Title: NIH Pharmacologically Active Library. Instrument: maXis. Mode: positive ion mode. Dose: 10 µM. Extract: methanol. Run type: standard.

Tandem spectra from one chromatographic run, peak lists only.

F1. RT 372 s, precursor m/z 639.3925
122.8979	44
141.0562	47
156.0682	57
170.0982	54
185.0810	100
215.0794	57
230.1130	45
236.0046	46
243.1331	51
274.1395	46
287.1419	54
311.3036	57
314.0911	45
343.1768	47
348.1688	57
403.1615	46
419.2211	56
489.1723	48
537.4044	47
553.2953	87
554.3448	46
607.2830	47

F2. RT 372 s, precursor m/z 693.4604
121.0623	64
189.1376	78
216.9846	88
265.9757	100
278.9188	72
288.9294	81
313.1887	76
345.2040	71
403.1825	72
408.0650	71
424.0232	69
437.8977	93
458.0329	71
467.4522	69
472.3319	72
527.2603	71
611.7496	69
613.4147	72
615.3387	71
621.5557	66
679.8164	71
682.4136	95

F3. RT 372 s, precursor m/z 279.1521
74.9550	11
97.9659	12
105.0292	15
106.0619	12
113.8922	14
121.0295	12
141.0751	15
149.0243	100
150.0345	25
151.0296	11
178.9295	24
179.9480	14
181.0604	11
198.9321	12
216.9768	11
220.0948	13
222.0806	13
235.1126	11
249.1661	14
259.1546	11
272.0246	14
276.1435	12

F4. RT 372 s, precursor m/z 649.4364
127.0048	3
150.0894	2
157.0969	3
225.0954	2
319.1521	2
385.1682	5
386.6892	2
445.2841	3
460.3318	3
471.3203	2
481.2412	2
481.2718	2
494.1372	2
517.4754	2
529.5575	3
538.3969	4
539.9683	2
544.6683	2
615.0722	2
627.2404	2
643.0832	2
649.4456	100

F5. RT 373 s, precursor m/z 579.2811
133.0714	35
142.9370	37
150.8169	34
170.9377	33
186.9432	49
188.9476	32
204.1254	31
204.9138	29
240.9578	77
242.9537	100
261.0453	38
274.8782	34
301.1444	73
302.1401	35
337.2076	34
352.1764	41
359.9620	34
378.2000	35
385.1643	33
446.2927	38
465.3675	32
526.3238	31

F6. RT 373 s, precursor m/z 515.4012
65.9675	8
89.0030	25
90.0042	11
104.9991	25
106.9884	9
115.0209	30
116.0199	8
120.8785	9
133.0324	11
136.8612	12
143.0153	100
144.0205	47
145.0146	19
145.1563	8
149.0233	8
161.0238	11
179.0734	9
285.9634	8
295.1335	11
368.3599	12
377.0785	8
419.1725	11

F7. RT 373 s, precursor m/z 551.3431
111.0436	46
115.9106	27
127.0380	76
155.0672	37
171.0643	52
184.1115	25
199.0944	33
215.0875	56
272.9118	24
282.1894	21
287.1499	37
288.1502	26
303.1549	21
313.1807	27
318.8536	21
385.1801	32
417.9875	25
425.2017	21
465.2472	100
466.2488	27
508.5676	21
526.7899	23

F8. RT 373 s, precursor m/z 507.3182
112.0536	30
123.0745	34
141.0539	32
155.0307	27
155.0734	26
156.0783	51
171.0586	26
199.0895	29
214.1211	37
215.0920	25
217.1050	27
241.0892	27
243.1278	30
244.8961	32
259.1387	29
316.7637	27
363.2436	25
421.2162	100
422.2148	46
423.2041	25
428.9395	26
439.7492	27

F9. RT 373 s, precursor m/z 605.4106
95.0681	49
140.1452	49
160.2081	40
172.0716	49
207.1652	42
278.1350	40
308.9728	72
315.8964	57
329.0993	53
360.7896	49
402.2361	51
411.3203	46
412.1806	40
437.2310	56
496.1437	54
516.6791	44
530.1437	74
530.5242	47
537.3977	100
538.4050	53
571.4676	44
583.3717	44

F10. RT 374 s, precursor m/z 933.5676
63.9575	3
180.9427	3
281.0237	4
308.9273	5
355.0585	3
369.2007	4
378.8740	4
388.2879	4
419.1808	38
420.1957	6
421.1870	5
525.5983	5
526.6985	3
537.3928	100
538.3939	23
538.5403	4
539.4049	12
540.3907	5
616.3467	4
617.3254	4
634.3190	4
778.9185	4

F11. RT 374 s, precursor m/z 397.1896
91.0594	34
99.0089	48
105.0721	33
107.0845	88
119.0234	45
119.0845	100
127.0542	46
131.0495	33
142.0817	44
143.1418	36
149.0209	53
149.0938	31
161.0881	39
165.1660	41
172.9919	31
177.0469	34
193.9667	45
207.1022	42
243.1457	31
251.0769	33
310.2476	38
322.2425	35

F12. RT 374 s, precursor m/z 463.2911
83.0225	67
96.0565	58
99.0564	57
135.1158	58
171.0705	52
197.1368	66
200.1018	64
203.1825	53
217.0757	77
242.1009	53
262.9075	66
265.0256	55
269.1501	60
271.1031	64
290.2980	65
324.0744	52
365.1504	61
374.4549	69
377.1898	100
390.2711	71
391.2271	55
460.3619	53

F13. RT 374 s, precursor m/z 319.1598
95.0021	40
105.0681	27
109.1007	21
110.9756	22
126.9543	39
144.9639	100
145.0723	22
157.0870	27
162.9710	25
168.9632	28
180.9909	24
186.8808	24
198.9730	22
198.9919	25
216.9832	97
234.9907	70
235.9986	25
256.9582	19
261.0743	35
261.1741	25
300.2400	27
305.1468	27

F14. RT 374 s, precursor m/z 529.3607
104.9986	37
115.0251	40
119.0820	42
126.9511	44
133.0691	42
133.0898	34
143.0157	100
147.0834	41
161.0406	49
165.1123	38
186.9923	40
191.1798	37
219.0214	35
237.0271	37
237.1436	33
264.0188	34
291.2279	35
315.1967	35
328.2044	34
388.2369	57
405.2115	44
489.2914	36

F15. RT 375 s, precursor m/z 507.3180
112.0391	42
112.0539	85
127.0341	87
139.0733	43
142.0572	84
168.0718	58
171.0639	69
176.0525	43
216.9936	45
230.1040	50
232.0930	44
243.1216	75
250.9606	44
259.1174	77
287.8851	54
355.8127	43
358.3892	43
381.0700	45
391.6721	53
421.2221	75
487.7605	55
505.3284	100

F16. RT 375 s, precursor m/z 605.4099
156.9573	25
162.9252	26
176.9913	33
192.9313	26
202.9612	26
216.9965	27
222.9001	31
237.1037	37
289.1664	31
304.0630	38
315.1906	100
333.1231	26
344.7458	25
377.7088	30
383.0424	29
387.1945	29
438.2275	36
492.7889	29
521.4177	27
537.3979	43
538.3965	50
595.6755	27

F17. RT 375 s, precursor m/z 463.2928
98.0585	32
111.0425	76
127.0311	36
156.0797	34
171.0549	37
184.0887	48
185.1055	33
199.0923	40
200.0961	36
202.0039	34
215.0853	50
228.0796	41
232.2133	37
244.9678	35
263.1205	36
303.1751	37
310.2873	34
337.1578	87
353.8107	34
377.1964	100
385.1566	37
385.6803	45

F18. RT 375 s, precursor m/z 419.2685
142.0698	79
143.0680	91
149.0670	87
171.0835	96
227.9444	96
234.9974	83
239.0600	87
248.0333	83
250.1160	77
276.9347	75
289.1326	79
293.1292	87
294.1188	87
299.7642	83
307.1492	83
309.1397	79
316.1547	98
322.0175	81
374.3009	91
378.8546	89
399.2398	77
408.8013	100

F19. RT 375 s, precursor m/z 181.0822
59.9535	25
78.9090	20
101.9456	13
107.0487	100
108.0493	13
135.0279	12

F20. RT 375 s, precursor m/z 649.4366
114.0984	39
118.0112	44
234.9968	47
272.9381	49
277.0506	39
289.1529	51
328.1215	51
331.9326	46
339.1514	52
352.1205	63
355.1973	53
360.3172	46
361.1829	43
386.1668	53
419.1684	49
454.8185	41
462.8507	59
502.7581	39
537.3914	52
538.3983	67
592.3234	46
649.4401	100

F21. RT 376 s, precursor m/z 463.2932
84.0193	44
111.1225	52
127.0319	44
127.0722	44
142.0556	49
144.9645	100
162.1108	49
180.1645	74
199.0932	48
207.2054	63
224.1053	58
239.9164	52
243.1178	43
244.1181	47
281.7283	44
306.1630	44
311.8238	43
337.1644	79
394.2171	54
432.3099	55
454.8483	63
455.8762	45

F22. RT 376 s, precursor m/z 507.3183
98.0310	55
110.9967	49
112.0434	49
118.0029	49
127.0341	53
155.0683	43
156.0758	44
171.0654	45
175.1344	46
239.1309	45
249.8391	51
256.8370	49
276.9215	46
359.2527	52
372.2514	48
381.1957	59
383.1789	53
400.3185	44
403.1829	47
421.2189	100
478.5209	49
505.3347	75

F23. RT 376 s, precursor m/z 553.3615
95.0099	21
133.0876	21
135.1135	19
141.0823	25
151.0004	20
155.0754	19
170.9795	19
188.9243	19
197.9706	23
207.0651	22
213.0827	29
238.9586	23
251.1496	20
291.9384	24
310.9879	23
313.1784	23
407.2737	21
447.7533	22
451.2262	23
507.4821	24
551.3492	93
553.3640	100

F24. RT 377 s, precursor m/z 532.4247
95.0099	41
105.0009	45
108.9989	44
111.1141	55
115.0252	68
143.0180	100
171.0732	42
198.0126	54
216.0799	35
216.9887	42
234.9908	36
250.1759	38
265.1780	51
275.9123	44
302.0880	38
305.9332	48
385.1615	59
386.1717	67
403.1761	90
416.1909	49
419.1767	46
431.4822	42

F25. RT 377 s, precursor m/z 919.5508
133.0647	28
175.9839	15
234.1189	28
256.9646	15
321.9222	24
330.9652	15
403.3268	16
405.1592	40
406.1779	24
453.9540	21
537.3928	100
538.3947	58
539.3923	36
545.9708	24
565.9639	43
657.9659	15
676.5411	16
677.9755	31
699.5697	16
789.9944	64
790.9755	47
891.0299	15

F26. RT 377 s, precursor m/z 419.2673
70.0144	80
97.9423	90
106.9452	71
111.1351	61
142.0699	81
145.0508	61
199.0924	68
209.1669	66
211.1405	64
216.9849	59
221.0232	68
225.1524	73
239.0971	59
240.8484	63
259.1581	61
293.1537	100
316.1655	71
325.2078	78
328.9731	64
400.2588	61
403.1869	64
415.0102	83

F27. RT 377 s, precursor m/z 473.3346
115.8528	90
121.0865	82
233.1789	73
255.2065	75
259.1389	67
288.9602	67
297.0962	72
301.2929	72
304.8237	90
305.1608	65
311.1880	87
319.1097	75
327.0446	68
343.2029	65
365.1392	87
395.3600	67
399.3116	80
404.2267	67
453.2876	100
454.4579	65
458.1740	90
471.3380	75

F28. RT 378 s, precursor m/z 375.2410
56.9844	55
102.0915	54
104.0566	43
121.0756	38
123.1165	43
128.1087	100
128.1447	58
143.0942	40
184.0753	46
186.0220	48
216.9761	34
235.0030	54
249.1067	44
276.1206	62
283.2538	37
284.2026	43
302.2091	54
311.2880	72
315.2036	49
357.2862	51
373.2121	37
373.2736	45

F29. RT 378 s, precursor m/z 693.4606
67.9021	62
154.1374	68
226.9569	75
243.1644	75
244.9274	70
272.1332	65
330.1764	62
340.3182	70
341.0309	82
345.1156	77
346.1369	62
369.9854	65
375.2451	70
456.5352	72
535.3766	67
537.4009	100
562.9591	77
583.1605	67
616.3500	83
617.1230	82
654.1017	87
667.4141	63

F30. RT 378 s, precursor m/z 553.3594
117.0922	18
139.0823	20
145.0221	22
172.0601	19
199.0944	35
201.0462	20
256.9615	27
271.1491	25
278.9723	20
288.0541	23
309.2914	20
313.1186	22
313.1709	33
314.1831	24
341.2404	20
351.1839	21
356.3463	30
369.1130	25
385.1725	20
452.2711	19
551.3531	100
551.4578	24

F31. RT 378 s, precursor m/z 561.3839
95.0886	100
102.0944	57
123.1143	72
155.0332	58
220.9314	45
226.0762	47
261.9886	68
335.1789	70
379.9830	52
381.2761	52
385.1725	60
392.2279	55
414.8481	87
458.4083	63
461.2679	52
462.2730	52
478.1771	50
481.2897	57
481.3814	58
511.1520	55
514.3023	57
559.3710	48

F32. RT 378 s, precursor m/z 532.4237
100.9953	36
105.0005	36
115.0145	37
143.0132	100
145.0293	41
162.9812	45
199.9808	37
234.9939	64
241.9926	37
247.2191	34
273.1849	34
373.1693	37
385.1715	82
386.1888	35
387.1751	38
390.9046	43
399.1207	49
399.2798	37
403.1852	63
404.1707	48
489.3181	44
506.8860	37

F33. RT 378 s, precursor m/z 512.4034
70.9367	10
80.9178	8
89.0090	16
89.0589	10
103.0237	10
105.0032	10
105.0171	10
115.0211	44
121.0975	8
128.8261	10
130.9721	8
133.0310	16
133.0899	11
143.0162	100
144.0147	21
177.1091	10
179.0388	8
187.1449	9
233.0573	9
273.1882	9
304.9140	9
331.3818	8

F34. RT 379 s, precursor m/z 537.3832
70.0677	46
94.0752	58
110.9761	48
122.0983	45
162.9694	47
180.0817	44
187.0224	53
198.0883	49
198.9715	78
216.9293	46
216.9854	100
234.9943	75
238.9433	44
358.8682	44
369.2018	96
386.1615	60
403.1939	85
406.1820	69
468.7878	51
505.3190	45
534.2445	51
535.2883	53

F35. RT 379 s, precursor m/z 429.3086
95.0798	73
116.9695	64
127.1149	64
138.9861	69
141.1722	61
201.0039	52
221.1564	53
229.8839	55
254.9713	52
257.7343	58
261.1333	57
277.2132	52
282.1930	53
307.2472	56
311.2957	100
324.1822	58
341.2332	55
364.3486	65
380.1267	77
386.1576	62
400.8724	60
424.0648	61

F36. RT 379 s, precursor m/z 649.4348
155.0680	43
201.8259	42
215.2294	39
253.0015	42
342.0057	38
360.8315	40
389.0534	42
393.1628	42
397.9566	40
403.1790	39
450.2967	41
475.2873	55
529.4478	45
534.0743	43
537.3872	100
538.3860	68
538.4622	39
539.4063	51
581.7485	41
596.2833	44
627.8794	40
647.5618	45

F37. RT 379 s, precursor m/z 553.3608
124.1190	29
154.1202	27
166.9719	26
179.0868	30
202.1064	25
215.0951	32
227.1813	35
248.9183	24
264.2002	25
297.2806	48
313.1762	24
332.1505	32
355.3439	24
375.7697	25
381.3734	27
420.9881	37
459.2697	25
473.3409	24
512.0526	32
514.4830	26
551.3488	100
551.6356	26

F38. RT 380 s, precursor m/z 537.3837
102.9914	31
123.1099	32
123.1254	35
144.9616	100
155.0729	36
167.0156	29
198.9717	28
216.9813	58
217.9850	36
218.9920	56
234.9945	85
239.0602	28
243.1490	30
313.1525	35
353.8896	32
366.7041	28
369.2073	35
389.1633	52
403.1742	36
410.8889	32
483.9265	29
517.0052	29

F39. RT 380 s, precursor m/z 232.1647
45.9670	19
73.9247	13
95.0875	12
117.0707	21
134.0952	12
140.1029	13
147.1118	18
151.0054	13
159.0819	14
160.0760	21
174.1237	12
181.1249	13
184.1133	13
187.0970	20
199.9584	12
201.1157	12
202.1174	22
207.0860	25
216.0419	12
216.1399	100
217.1433	64
223.9951	12

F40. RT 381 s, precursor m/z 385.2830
54.9874	88
109.0987	79
122.0961	74
134.0607	62
146.9918	67
147.1198	74
162.9991	88
187.0796	64
194.8688	79
203.1798	66
208.1061	76
217.1052	60
218.1035	60
237.9997	62
243.1738	100
270.2093	74
275.0402	64
289.9152	83
301.1617	62
303.8272	84
368.3831	71
382.3652	83

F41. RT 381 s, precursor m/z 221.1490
82.8902	47
91.0516	48
91.0687	72
96.9384	46
105.0712	49
107.0544	55
109.1032	100
111.0811	72
115.0560	70
119.0816	83
121.0618	96
122.0986	58
127.9038	56
130.0739	51
135.0801	92
137.1013	50
138.0696	52
145.0981	47
149.0526	58
151.0787	49
151.1112	51
159.0841	52

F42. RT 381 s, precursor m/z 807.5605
152.0957	10
160.9574	8
187.9927	7
240.9634	11
293.1709	8
295.1508	7
321.8391	7
329.1104	7
339.1626	8
342.9597	8
362.8836	9
392.0586	8
460.2427	8
498.2878	8
537.1744	9
537.3958	100
537.4504	9
538.3938	43
539.3917	13
577.3365	17
616.3521	8
683.3299	7

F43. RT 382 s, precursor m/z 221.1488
62.0929	31
91.0546	68
101.0372	31
105.0700	62
106.0762	32
109.1004	100
111.0790	56
115.0527	48
119.0842	59
121.0637	56
123.0754	34
126.0577	32
131.0941	40
133.0989	49
135.0840	33
136.0879	33
137.0994	60
138.0653	50
145.1050	58
147.1191	35
175.1530	62
193.1579	36

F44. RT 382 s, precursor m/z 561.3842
133.0920	98
160.0720	100
220.1508	87
222.0508	84
240.8758	84
293.1125	66
301.8766	61
331.1024	68
403.1824	66
419.0499	75
427.2630	70
433.5021	87
435.8134	66
437.2689	62
453.4523	68
466.4542	71
485.2226	73
487.2503	73
536.2283	62
541.4861	87
554.0917	73
559.4032	100

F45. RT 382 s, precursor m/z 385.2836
95.0874	64
116.1051	100
123.1109	75
156.1005	75
158.1021	73
168.9656	47
216.9939	88
217.1048	59
217.9826	56
228.9429	53
234.9874	68
267.8616	69
268.8789	49
277.8560	56
309.2070	56
312.0555	47
313.1288	73
336.9590	49
339.1992	54
340.1782	58
344.2209	66
357.2518	81

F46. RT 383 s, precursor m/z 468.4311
102.0910	26
109.1002	3
123.1179	4
184.1679	3
310.3078	5
311.2939	100
312.2975	26
313.3016	6
328.3203	11
329.3231	5
368.3514	62
369.3535	29
370.3574	3

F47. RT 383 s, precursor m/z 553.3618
95.0855	11
102.0908	10
103.0922	12
115.0357	10
123.1158	11
128.1037	27
224.9162	9
264.1577	10
278.1580	10
283.2612	95
284.2721	35
300.2845	10
314.1721	20
339.1548	9
340.3205	100
341.3175	25
342.3181	13
368.3366	11
369.2081	10
393.0280	10
538.5168	10
551.3591	11

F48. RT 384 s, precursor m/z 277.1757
45.9076	28
106.0629	28
107.0748	30
121.0338	21
122.1003	23
126.9496	26
142.0792	35
144.0814	31
144.9695	35
149.0219	100
171.0746	31
195.0380	28
201.0431	25
202.0972	22
214.0918	34
232.1039	28
234.1187	23
252.9694	21
259.1129	19
263.0622	17

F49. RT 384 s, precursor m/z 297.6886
105.1394	42
107.0810	29
110.9756	44
118.0027	37
126.9480	42
132.1064	38
134.0420	42
144.9624	56
148.1207	36
149.0232	42
164.9716	40
164.9920	30
178.8842	42
180.9854	31
195.0936	35
200.1073	54
212.1102	44
216.9856	100
225.1491	49
226.0849	37
238.9829	45
253.0015	38

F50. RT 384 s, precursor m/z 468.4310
95.0869	2
97.1010	2
102.0906	26
109.0967	3
123.1154	12
128.1075	5
137.1339	3
311.2937	100
312.2971	27
313.3019	3
328.3200	10
329.3191	5
368.3512	79
369.3523	21
370.3524	3
412.3840	3

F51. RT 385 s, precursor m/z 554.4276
60.9735	11
102.0922	19
103.0923	10
123.1175	16
124.1285	10
161.1315	9
174.0614	11
253.1343	10
283.2622	100
284.2647	23
298.9034	9
306.2535	9
306.8669	9
311.3038	9
313.1897	9
329.1030	9
340.3178	85
341.3214	33
342.3362	10
366.3392	9
377.7940	9
551.3969	10

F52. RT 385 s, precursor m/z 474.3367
115.9578	86
153.9077	92
174.0906	90
192.0422	80
204.1398	72
204.9710	86
215.1680	90
244.9990	74
251.0802	82
258.0569	100
261.8501	74
312.3125	94
320.7936	80
347.9203	72
357.2372	72
360.9939	84
370.8510	88
383.9858	72
424.8478	80
466.8331	72
471.3163	72
472.1247	74

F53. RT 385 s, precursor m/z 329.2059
48.0232	42
74.8930	54
116.9309	39
119.0900	50
134.9401	43
144.9248	50
152.9732	50
160.9547	35
161.0204	47
165.0689	40
166.9255	39
168.9477	42
170.9665	53
174.9688	40
176.1239	50
182.9414	44
191.0092	40
198.1779	44
218.9831	100
219.8588	43
253.0045	41
260.0335	39

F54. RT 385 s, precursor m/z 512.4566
100.9053	6
102.0924	6
105.0003	9
113.8881	7
115.0202	17
140.0534	6
143.0168	100
151.1178	6
161.0268	9
167.1776	7
218.1004	5
230.1343	8
258.2264	6
311.2981	16
318.9177	6
342.2654	5
342.8748	6
368.3508	17
385.1736	7
439.2820	6
457.3094	6
512.4622	11

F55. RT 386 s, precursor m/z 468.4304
58.9606	6
87.9074	5
95.0875	6
97.0932	7
102.0912	31
109.0675	6
115.0530	6
123.1168	15
129.0612	6
177.1132	6
234.2104	6
273.0665	5
277.8697	6
300.1229	6
311.2932	100
312.2981	41
313.3000	9
328.3256	12
354.3353	9
368.3525	94
369.3543	34
370.3512	10

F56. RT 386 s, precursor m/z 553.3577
53.9985	38
102.0906	41
107.0791	36
119.9539	43
133.9570	41
159.1519	35
186.0573	34
202.9784	50
283.2625	53
284.2586	42
301.1444	42
313.1961	54
314.1902	34
340.3225	100
341.3226	94
366.3421	44
371.1502	35
425.2213	35
439.1866	43
470.7722	38
550.8411	57
551.3223	51

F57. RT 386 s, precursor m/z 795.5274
193.1388	51
240.1940	54
261.8244	58
272.9449	63
276.8984	66
305.1609	53
311.1143	52
366.2049	63
367.7110	69
406.7999	63
414.8522	53
450.7912	57
534.3921	53
535.3860	72
536.3987	70
537.3918	100
548.4240	49
599.3704	57
613.3809	52
731.2491	53
739.2745	60
755.1174	49

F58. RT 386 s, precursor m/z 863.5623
198.8454	11
215.1068	14
246.0876	12
318.0866	11
332.9526	14
349.1794	54
349.2599	13
350.1761	28
350.2893	14
351.2026	11
385.1843	12
419.7964	15
430.8298	11
495.6609	15
535.3860	13
537.3966	100
538.3890	28
539.3995	13
647.3035	12
662.8251	17
779.5190	13
795.5494	14

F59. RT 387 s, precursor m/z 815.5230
251.0740	16
255.1652	14
287.2946	15
357.9864	14
361.8341	15
381.3189	16
396.7227	17
422.1282	15
422.9915	14
440.1461	13
524.7867	14
530.0845	20
537.1513	16
537.3909	100
538.3912	64
540.3869	16
558.1761	17
560.0209	15
600.3631	14
611.4895	14
616.3570	14
751.5173	15

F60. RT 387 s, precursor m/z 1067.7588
123.8752	20
143.0109	20
288.9162	16
313.1784	32
314.1880	33
318.7294	14
383.0739	14
416.2357	18
447.1682	15
470.9881	14
473.2067	19
537.3932	32
538.4029	29
539.3678	14
551.4370	14
552.4182	15
553.0388	17
553.3784	100
554.3851	30
555.3661	18
555.3850	21
556.4150	14

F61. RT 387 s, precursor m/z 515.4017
74.9654	6
89.9779	5
91.0003	5
96.8678	6
102.0944	5
105.0008	22
107.9500	6
115.0209	34
119.0192	7
133.0314	12
134.0284	5
143.0168	100
144.0177	14
145.0112	7
161.0267	11
211.0711	5
216.9908	5
301.2342	5
329.2242	5
341.1706	5
356.2072	6
428.0950	5

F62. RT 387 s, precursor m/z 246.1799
97.9876	2
132.0752	4
133.0868	3
136.9195	2
150.1700	3
160.1175	4
162.9888	2
174.1258	4
175.0985	6
186.1279	2
189.1143	5
200.1059	7
203.1315	3
207.0794	3
214.1223	10
215.1284	11
216.1384	17
221.1040	5
230.1538	100
231.1596	44
232.1634	9
233.1631	2

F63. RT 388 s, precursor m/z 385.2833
130.0739	72
162.9787	67
175.1506	63
181.0579	93
197.1844	70
208.9396	100
216.9790	77
219.1187	77
227.1158	68
228.0527	78
231.0532	65
234.9938	70
240.1138	78
259.0748	65
272.0872	83
273.1882	73
283.1834	63
293.1401	95
294.2180	63
299.0067	63
300.9441	90
383.0231	63
